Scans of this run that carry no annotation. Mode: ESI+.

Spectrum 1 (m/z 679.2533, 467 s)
- 133.0865 = 2
- 144.0775 = 3
- 337.0408 = 2
- 337.1053 = 51
- 338.1072 = 8
- 365.1367 = 100
- 366.1386 = 23
- 367.1450 = 4
- 677.4819 = 32

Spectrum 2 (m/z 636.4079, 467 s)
- 133.0870 = 6
- 177.1120 = 7
- 188.1039 = 3
- 337.1038 = 6
- 633.4536 = 28
- 634.4648 = 16
- 636.4078 = 100

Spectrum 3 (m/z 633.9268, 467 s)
- 133.0868 = 71
- 144.0774 = 100
- 166.0913 = 47
- 221.1405 = 45
- 337.1056 = 48

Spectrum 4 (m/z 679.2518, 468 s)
- 337.1050 = 60
- 338.1095 = 10
- 339.1105 = 2
- 365.1355 = 100
- 366.1395 = 18
- 367.1402 = 3
- 538.5175 = 2
- 677.4308 = 5
- 677.4845 = 35

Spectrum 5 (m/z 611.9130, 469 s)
- 133.0853 = 28
- 166.0928 = 8
- 177.1115 = 9
- 337.1041 = 11
- 609.3417 = 100
- 610.3445 = 48

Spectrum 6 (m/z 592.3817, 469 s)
- 89.0607 = 5
- 133.0877 = 6
- 144.0786 = 3
- 166.0915 = 4
- 333.1875 = 4
- 337.1045 = 3
- 589.4319 = 42
- 589.8771 = 3
- 590.4339 = 23
- 592.3812 = 100

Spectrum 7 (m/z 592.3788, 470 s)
- 337.1026 = 14
- 365.1391 = 6
- 589.3529 = 7
- 589.4290 = 76
- 590.4321 = 35
- 592.3826 = 100

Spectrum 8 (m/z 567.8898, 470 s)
- 89.0623 = 100
- 133.0875 = 98
- 337.1053 = 55

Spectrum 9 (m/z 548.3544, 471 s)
- 337.1058 = 17
- 377.2059 = 8
- 545.4001 = 100
- 546.3606 = 6
- 546.4067 = 36
- 546.4817 = 10
- 548.3552 = 94

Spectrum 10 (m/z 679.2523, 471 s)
- 184.0760 = 3
- 337.1051 = 49
- 338.1067 = 9
- 365.1357 = 100
- 366.1402 = 27
- 367.1408 = 3
- 677.4807 = 17

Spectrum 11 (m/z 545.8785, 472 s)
- 71.0863 = 26
- 133.0862 = 28
- 337.1061 = 100

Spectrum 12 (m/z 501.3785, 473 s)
- 89.0611 = 6
- 501.3746 = 100

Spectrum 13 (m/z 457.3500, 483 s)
- 421.3494 = 4
- 455.3441 = 18
- 457.3509 = 100

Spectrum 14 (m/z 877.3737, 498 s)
- 177.1150 = 3
- 337.1061 = 8
- 355.0721 = 8
- 356.0706 = 16
- 357.0666 = 14
- 877.3740 = 100

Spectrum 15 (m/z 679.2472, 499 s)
- 184.0711 = 3
- 337.1055 = 60
- 338.1039 = 9
- 365.1350 = 100
- 366.1391 = 28
- 367.1413 = 6
- 535.4654 = 3
- 581.2447 = 14
- 637.3053 = 7
- 638.3154 = 3

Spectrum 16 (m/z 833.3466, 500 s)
- 184.0738 = 3
- 337.1132 = 4
- 355.0702 = 5
- 356.0717 = 6
- 357.0699 = 8
- 833.3472 = 100

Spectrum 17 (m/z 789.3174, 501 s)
- 184.0733 = 29
- 185.0764 = 2
- 287.0067 = 1
- 337.1042 = 2
- 355.0674 = 3
- 356.0673 = 4
- 357.0696 = 8
- 358.0688 = 2
- 359.0647 = 2
- 789.3195 = 100

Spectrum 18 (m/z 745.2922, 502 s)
- 184.0730 = 2
- 185.0766 = 1
- 337.1046 = 2
- 356.0707 = 3
- 357.0648 = 7
- 358.0699 = 3
- 745.2943 = 100

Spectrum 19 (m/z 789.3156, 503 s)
- 184.0734 = 91
- 337.0980 = 5
- 355.0702 = 5
- 356.0733 = 5
- 357.0625 = 11
- 789.3176 = 100

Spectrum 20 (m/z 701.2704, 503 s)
- 337.1095 = 2
- 357.0668 = 4
- 365.1305 = 2
- 408.0709 = 1
- 561.4840 = 2
- 701.2676 = 100

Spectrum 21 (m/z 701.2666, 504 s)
- 184.0726 = 4
- 357.0643 = 3
- 701.2685 = 100

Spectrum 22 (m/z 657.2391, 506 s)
- 338.1051 = 8
- 340.1153 = 4
- 357.0657 = 4
- 657.2419 = 100

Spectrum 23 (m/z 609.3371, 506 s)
- 189.0959 = 5
- 337.1021 = 6
- 355.0671 = 7
- 356.0605 = 6
- 606.3978 = 34
- 606.9009 = 19
- 607.3166 = 4
- 607.3999 = 8
- 609.3403 = 100

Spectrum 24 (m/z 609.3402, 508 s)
- 355.0696 = 6
- 606.3929 = 18
- 606.9003 = 12
- 607.3978 = 7
- 609.3402 = 100

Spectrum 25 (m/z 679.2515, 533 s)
- 337.1034 = 57
- 338.1087 = 11
- 365.1360 = 100
- 366.1372 = 18
- 367.1432 = 2

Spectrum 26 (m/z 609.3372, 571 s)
- 609.2545 = 4
- 609.3403 = 100

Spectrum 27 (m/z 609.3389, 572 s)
- 607.3138 = 3
- 609.3392 = 100

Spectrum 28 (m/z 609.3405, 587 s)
- 313.2732 = 4
- 413.2156 = 3
- 607.3199 = 3
- 609.3397 = 100

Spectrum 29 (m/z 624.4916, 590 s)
- 393.9701 = 2
- 475.9939 = 2
- 477.9892 = 4
- 540.0057 = 11
- 558.0164 = 4
- 622.0289 = 100

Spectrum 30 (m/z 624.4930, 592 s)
- 393.9696 = 2
- 475.9937 = 2
- 477.9886 = 4
- 540.0059 = 10
- 558.0172 = 4
- 622.0287 = 100

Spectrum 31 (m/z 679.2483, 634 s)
- 337.1047 = 51
- 338.1048 = 8
- 365.1364 = 100
- 366.1396 = 18
- 367.1430 = 5

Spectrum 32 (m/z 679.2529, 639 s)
- 337.0453 = 3
- 337.1051 = 39
- 338.1102 = 10
- 339.1109 = 3
- 365.1363 = 100
- 366.1400 = 19
- 367.1448 = 5

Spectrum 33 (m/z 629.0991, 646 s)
- 365.1416 = 5
- 371.2393 = 5
- 380.2469 = 6
- 438.2881 = 10
- 447.2945 = 11
- 621.4312 = 8
- 629.0984 = 100

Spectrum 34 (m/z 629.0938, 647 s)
- 81.0371 = 5
- 117.0902 = 5
- 322.2081 = 6
- 447.2989 = 7
- 563.3716 = 7
- 626.0364 = 5
- 629.0961 = 100

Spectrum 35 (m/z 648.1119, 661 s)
- 117.0937 = 5
- 337.1053 = 100
- 338.1083 = 9
- 380.2432 = 5
- 389.2454 = 11
- 447.2935 = 9
- 496.3400 = 5
- 505.3365 = 7
- 621.4233 = 10
- 648.1078 = 85

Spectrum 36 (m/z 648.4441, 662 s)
- 117.0919 = 5
- 232.1163 = 7
- 337.1037 = 100
- 338.1121 = 7
- 438.2878 = 7
- 447.2882 = 7
- 505.3417 = 6
- 563.3698 = 6
- 621.4182 = 7
- 648.4423 = 88

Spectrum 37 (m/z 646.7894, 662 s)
- 337.1032 = 100
- 389.2521 = 16
- 447.2928 = 9
- 505.3338 = 10
- 563.3691 = 15

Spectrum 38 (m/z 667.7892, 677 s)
- 157.1075 = 5
- 215.1432 = 5
- 351.7303 = 5
- 380.2428 = 6
- 409.2715 = 7
- 447.2934 = 9
- 505.3419 = 7
- 563.3782 = 6
- 621.4218 = 7
- 667.7911 = 100

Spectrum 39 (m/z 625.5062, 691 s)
- 393.9724 = 2
- 455.9875 = 3
- 475.9921 = 3
- 477.9892 = 5
- 540.0062 = 12
- 541.0085 = 2
- 558.0156 = 4
- 622.0290 = 100
- 623.0320 = 24

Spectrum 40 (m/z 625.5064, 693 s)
- 393.9695 = 2
- 475.9935 = 3
- 477.9918 = 5
- 540.0055 = 13
- 541.0070 = 2
- 558.0174 = 5
- 622.0295 = 100
- 623.0317 = 25

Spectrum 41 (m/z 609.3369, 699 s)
- 609.3412 = 100

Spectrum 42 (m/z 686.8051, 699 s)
- 331.2180 = 6
- 380.2466 = 11
- 389.2527 = 6
- 409.2713 = 10
- 438.2951 = 11
- 447.2887 = 11
- 505.3317 = 6
- 686.8073 = 100

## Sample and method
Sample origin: Homo sapiens
Mass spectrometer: maXis
Preparation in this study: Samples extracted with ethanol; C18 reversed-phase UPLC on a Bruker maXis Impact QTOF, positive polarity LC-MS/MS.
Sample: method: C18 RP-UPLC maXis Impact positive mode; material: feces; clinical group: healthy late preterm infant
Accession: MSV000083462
